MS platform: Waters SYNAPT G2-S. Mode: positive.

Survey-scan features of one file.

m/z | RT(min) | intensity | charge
240.235 | 22.89 | 1.6e2 | -
488.298 | 22.89 | 1.5e2 | -
467.321 | 22.90 | 1.7e2 | -
373.315 | 22.90 | 2.1e2 | -
279.091 | 22.92 | 1.7e2 | -
147.011 | 22.92 | 2.2e2 | -
104.993 | 22.92 | 1.6e2 | -
59.061 | 22.95 | 1.6e2 | -
256.964 | 22.96 | 2.0e2 | -
129.103 | 22.96 | 3.0e2 | -
139.123 | 22.97 | 2.5e2 | -
256.961 | 22.97 | 1.5e2 | -
495.222 | 22.97 | 1.3e2 | -
412.284 | 22.98 | 2.7e2 | -
170.129 | 22.98 | 2.6e2 | -
477.261 | 22.98 | 2.1e2 | -
448.255 | 22.98 | 1.9e2 | -
244.645 | 22.99 | 1.5e2 | -
331.213 | 23.00 | 2.3e2 | -
129.102 | 23.00 | 2.0e2 | -
175.625 | 23.01 | 1.9e2 | -
156.076 | 23.01 | 1.5e2 | -
199.179 | 23.01 | 1.6e2 | -
413.283 | 23.01 | 1.4e2 | -
171.148 | 23.02 | 2.9e2 | -
301.283 | 23.03 | 2.0e2 | -
279.092 | 23.03 | 2.0e2 | -
430.292 | 23.03 | 1.9e2 | -
139.123 | 23.04 | 1.6e2 | -
240.232 | 23.04 | 1.6e2 | -
514.293 | 23.05 | 1.5e2 | -
413.288 | 23.05 | 1.3e2 | -
488.296 | 23.05 | 2.8e2 | 1
149.025 | 23.06 | 1.5e2 | -
308.708 | 23.06 | 2.3e2 | -
331.213 | 23.06 | 1.8e2 | -
157.974 | 23.06 | 1.5e2 | -
431.299 | 23.07 | 1.5e2 | -
240.232 | 23.07 | 2.0e2 | -
448.248 | 23.08 | 2.0e2 | -
337.253 | 23.08 | 1.4e2 | -
467.316 | 23.09 | 2.0e2 | -
301.284 | 23.09 | 1.7e2 | -
291.135 | 23.09 | 2.7e2 | -
447.256 | 23.10 | 3.1e2 | -
325.215 | 23.10 | 1.5e2 | -
448.255 | 23.10 | 2.7e2 | -
139.123 | 23.10 | 2.4e2 | -
129.102 | 23.11 | 2.1e2 | -
492.281 | 23.11 | 2.0e2 | 1
279.096 | 23.11 | 1.6e2 | -
194.117 | 23.12 | 1.8e2 | -
187.127 | 23.12 | 1.4e2 | -
513.313 | 23.12 | 1.4e2 | -
331.213 | 23.12 | 1.7e2 | -
388.177 | 23.12 | 1.6e2 | -
449.310 | 23.12 | 1.4e2 | -
492.277 | 23.13 | 3.1e2 | -
205.162 | 23.13 | 1.5e2 | -
59.061 | 23.14 | 2.8e2 | -
483.338 | 23.14 | 1.4e2 | -
125.108 | 23.14 | 2.0e2 | -
446.267 | 23.14 | 3.0e2 | -
495.224 | 23.14 | 2.3e2 | -
256.963 | 23.15 | 2.2e2 | -
279.091 | 23.18 | 1.7e2 | -
158.010 | 23.18 | 2.2e2 | -
199.181 | 23.18 | 1.3e2 | -
308.711 | 23.19 | 2.6e2 | -
194.118 | 23.21 | 2.4e2 | -
337.250 | 23.21 | 1.7e2 | -
104.071 | 23.21 | 1.3e2 | -
139.124 | 23.21 | 2.9e2 | -
373.310 | 23.21 | 1.8e2 | -
447.257 | 23.22 | 2.9e2 | -
413.283 | 23.22 | 1.4e2 | -
331.211 | 23.22 | 1.7e2 | -
279.092 | 23.23 | 2.1e2 | -
477.263 | 23.23 | 1.4e2 | -
510.279 | 23.23 | 2.7e2 | -
125.107 | 23.23 | 2.1e2 | -
124.024 | 23.23 | 1.4e2 | -
504.263 | 23.24 | 1.8e2 | -
229.051 | 23.24 | 1.5e2 | -
495.232 | 23.25 | 1.9e2 | -
431.297 | 23.26 | 3.1e2 | -
175.626 | 23.26 | 2.1e2 | -
171.113 | 23.27 | 2.4e2 | -
240.231 | 23.27 | 2.0e2 | -
447.273 | 23.27 | 1.5e2 | -
468.323 | 23.29 | 1.5e2 | -
504.270 | 23.29 | 2.3e2 | -
59.061 | 23.29 | 1.6e2 | -
129.103 | 23.29 | 2.1e2 | -
171.148 | 23.30 | 3.1e2 | -
205.162 | 23.30 | 1.7e2 | -
262.982 | 23.30 | 1.5e2 | -
301.284 | 23.30 | 1.6e2 | -
199.179 | 23.30 | 1.5e2 | -
413.285 | 23.31 | 2.8e2 | -
